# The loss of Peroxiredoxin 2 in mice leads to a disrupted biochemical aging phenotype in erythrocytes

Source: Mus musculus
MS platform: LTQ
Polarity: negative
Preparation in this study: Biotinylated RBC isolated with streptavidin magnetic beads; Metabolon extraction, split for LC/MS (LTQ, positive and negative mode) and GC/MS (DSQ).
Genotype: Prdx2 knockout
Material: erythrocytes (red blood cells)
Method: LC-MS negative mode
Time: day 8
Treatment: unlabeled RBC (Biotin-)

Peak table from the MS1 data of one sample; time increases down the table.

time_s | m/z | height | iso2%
313 | 648.5 | 2.6e3 | -
313 | 532.1 | 2.4e3 | -
313 | 583.5 | 2.2e3 | -
313 | 506.0 | 2.0e3 | -
313 | 434.1 | 1.9e3 | -
313 | 596.5 | 1.9e3 | -
313 | 886.8 | 1.6e3 | -
313 | 320.5 | 1.0e4 | -
313 | 245.1 | 9.3e3 | -
313 | 424.4 | 9.1e3 | -
313 | 476.2 | 6.3e3 | -
313 | 259.2 | 5.1e3 | -
313 | 342.5 | 5.0e3 | -
313 | 861.1 | 4.2e3 | -
313 | 500.4 | 2.7e3 | -
313 | 681.3 | 1.5e3 | -
313 | 372.7 | 1.1e4 | -
313 | 476.7 | 6.9e3 | -
313 | 450.6 | 5.6e3 | -
313 | 506.5 | 3.3e3 | -
313 | 809.3 | 2.0e3 | -
314 | 644.1 | 1.7e4 | -
314 | 235.2 | 9.8e3 | -
314 | 697.0 | 4.2e3 | -
314 | 630.3 | 4.0e3 | -
314 | 650.0 | 3.8e3 | -
314 | 549.0 | 3.1e3 | -
314 | 784.4 | 2.6e3 | -
314 | 315.4 | 1.3e4 | -
314 | 321.4 | 8.2e3 | -
314 | 370.5 | 6.9e3 | -
314 | 569.1 | 6.8e3 | -
314 | 515.3 | 6.4e3 | -
314 | 438.2 | 6.3e3 | -
314 | 654.3 | 5.9e3 | -
314 | 275.0 | 5.6e3 | -
314 | 526.3 | 4.8e3 | -
314 | 337.1 | 4.7e3 | -
314 | 335.3 | 3.4e3 | -
314 | 612.8 | 3.2e3 | -
314 | 695.5 | 2.2e3 | -
314 | 618.4 | 2.0e3 | -
314 | 610.6 | 1.9e3 | -
314 | 468.2 | 1.4e3 | -
315 | 760.4 | 1.3e4 | -
315 | 329.4 | 1.3e4 | -
315 | 448.6 | 1.1e4 | -
315 | 407.3 | 9.1e3 | -
315 | 472.2 | 6.2e3 | -
315 | 531.3 | 5.5e3 | -
315 | 845.2 | 4.6e3 | -
315 | 519.6 | 4.0e3 | -
315 | 515.9 | 3.1e3 | -
315 | 895.3 | 2.4e3 | -
315 | 499.5 | 2.3e3 | -
315 | 670.2 | 1.9e3 | -
315 | 794.4 | 1.7e3 | -
315 | 488.3 | 1.4e4 | -
315 | 262.1 | 1.3e4 | -
315 | 289.2 | 1.2e4 | -
315 | 791.9 | 1.1e4 | -
315 | 212.2 | 9.5e3 | -
315 | 477.1 | 8.7e3 | -
315 | 828.0 | 7.6e3 | -
315 | 174.4 | 6.9e3 | -
315 | 485.2 | 6.4e3 | -
315 | 771.0 | 6.3e3 | -
315 | 763.4 | 3.5e3 | -
315 | 872.5 | 3.4e3 | -
315 | 692.5 | 2.2e3 | -
316 | 454.5 | 1.7e4 | -
316 | 326.4 | 1.7e4 | -
316 | 464.8 | 1.2e4 | -
316 | 473.2 | 1.1e4 | -
316 | 447.4 | 6.6e3 | -
316 | 435.0 | 5.8e3 | -
316 | 452.6 | 5.8e3 | -
316 | 178.2 | 5.0e3 | -
316 | 496.9 | 5.0e3 | -
316 | 252.4 | 4.2e3 | -
316 | 350.2 | 4.0e3 | -
316 | 505.4 | 3.9e3 | -
316 | 523.3 | 3.2e3 | -
316 | 757.0 | 2.7e3 | -
316 | 514.3 | 2.4e3 | -
316 | 668.5 | 2.2e3 | -
316 | 843.9 | 1.8e3 | -
316 | 356.4 | 1.7e4 | -
316 | 464.5 | 1.5e4 | -
316 | 419.2 | 1.4e4 | -
316 | 433.1 | 1.1e4 | -
316 | 730.4 | 1.1e4 | -
316 | 270.4 | 9.7e3 | -
316 | 432.2 | 6.2e3 | -
316 | 431.3 | 5.4e3 | -
316 | 336.4 | 5.4e3 | -
316 | 248.4 | 4.7e3 | -
316 | 793.3 | 3.5e3 | -
316 | 556.6 | 2.2e3 | -
316 | 228.3 | 1.2e4 | -
316 | 533.3 | 8.9e3 | -
316 | 307.2 | 8.7e3 | -
316 | 410.0 | 6.5e3 | -
316 | 589.5 | 4.5e3 | -
316 | 678.6 | 3.1e3 | -
316 | 875.9 | 3.1e3 | -
316 | 513.3 | 2.8e3 | -
317 | 339.4 | 1.7e4 | -
317 | 286.4 | 1.5e4 | -
317 | 441.3 | 1.3e4 | -
317 | 273.2 | 1.2e4 | -
317 | 482.2 | 9.9e3 | -
317 | 153.1 | 9.3e3 | -
317 | 196.2 | 7.4e3 | -
317 | 280.3 | 7.3e3 | -
317 | 835.2 | 6.7e3 | -
317 | 234.3 | 6.5e3 | -
317 | 224.5 | 6.5e3 | -
317 | 210.2 | 6.0e3 | -
317 | 727.6 | 5.7e3 | -
317 | 822.3 | 5.4e3 | -
317 | 553.3 | 5.3e3 | -
317 | 620.6 | 5.2e3 | -
317 | 483.3 | 5.2e3 | -
317 | 539.2 | 5.1e3 | -
317 | 886.0 | 5.0e3 | -
317 | 308.3 | 4.8e3 | -
317 | 666.6 | 4.8e3 | -
317 | 884.1 | 3.0e3 | -
317 | 513.9 | 1.6e4 | -
317 | 393.3 | 1.6e4 | -
317 | 274.8 | 1.6e4 | -
317 | 422.4 | 1.5e4 | -
317 | 341.2 | 1.4e4 | -
317 | 170.2 | 1.3e4 | -
317 | 268.5 | 1.3e4 | -
317 | 501.6 | 1.2e4 | -
317 | 294.2 | 1.1e4 | -
317 | 492.3 | 1.0e4 | -
317 | 721.8 | 1.0e4 | -
317 | 244.2 | 1.0e4 | -
317 | 766.6 | 1.0e4 | -
317 | 529.2 | 1.0e4 | -
317 | 929.5 | 9.9e3 | -
317 | 647.6 | 9.2e3 | -
317 | 449.4 | 9.0e3 | -
317 | 154.1 | 8.6e3 | -
317 | 761.5 | 8.2e3 | -
317 | 132.2 | 7.5e3 | -
317 | 490.4 | 7.1e3 | -
317 | 344.2 | 6.9e3 | -
317 | 810.5 | 4.8e3 | -
317 | 805.3 | 4.5e3 | -
317 | 956.5 | 2.4e3 | -
318 | 440.4 | 1.7e4 | -
318 | 343.3 | 1.7e4 | -
318 | 146.2 | 1.5e4 | -
318 | 274.1 | 1.5e4 | -
318 | 201.3 | 1.4e4 | -
318 | 152.2 | 1.4e4 | -
318 | 117.1 | 1.2e4 | -
318 | 622.6 | 1.2e4 | -
318 | 127.2 | 1.2e4 | -
318 | 323.3 | 1.1e4 | -
318 | 674.2 | 1.0e4 | -
318 | 349.1 | 9.2e3 | -
318 | 492.5 | 9.1e3 | -
318 | 762.5 | 8.4e3 | -
318 | 380.1 | 7.8e3 | -
318 | 558.8 | 6.8e3 | -
318 | 716.4 | 3.8e3 | -
318 | 751.4 | 3.6e3 | -
318 | 486.3 | 1.5e4 | -
318 | 448.6 | 1.2e4 | -
318 | 546.9 | 1.0e4 | -
318 | 667.4 | 9.8e3 | -
318 | 377.2 | 6.3e3 | -
318 | 160.2 | 5.3e3 | -
318 | 468.3 | 4.2e3 | -
318 | 737.5 | 3.5e3 | -
318 | 435.2 | 3.4e3 | -
318 | 638.5 | 3.1e3 | -
318 | 459.4 | 1.6e4 | -
318 | 461.1 | 1.3e4 | -
318 | 263.2 | 8.9e3 | -
318 | 336.8 | 7.9e3 | -
318 | 485.2 | 7.0e3 | -
318 | 342.0 | 6.3e3 | -
318 | 608.4 | 6.3e3 | -
318 | 174.1 | 4.6e3 | -
318 | 579.3 | 4.2e3 | -
318 | 521.5 | 3.5e3 | -
318 | 627.2 | 3.3e3 | -
318 | 522.4 | 2.9e3 | -
319 | 375.0 | 1.5e4 | -
319 | 630.8 | 7.9e3 | -
319 | 391.3 | 6.3e3 | -
319 | 362.5 | 4.6e3 | -
319 | 661.5 | 3.5e3 | -
319 | 156.2 | 3.2e3 | -
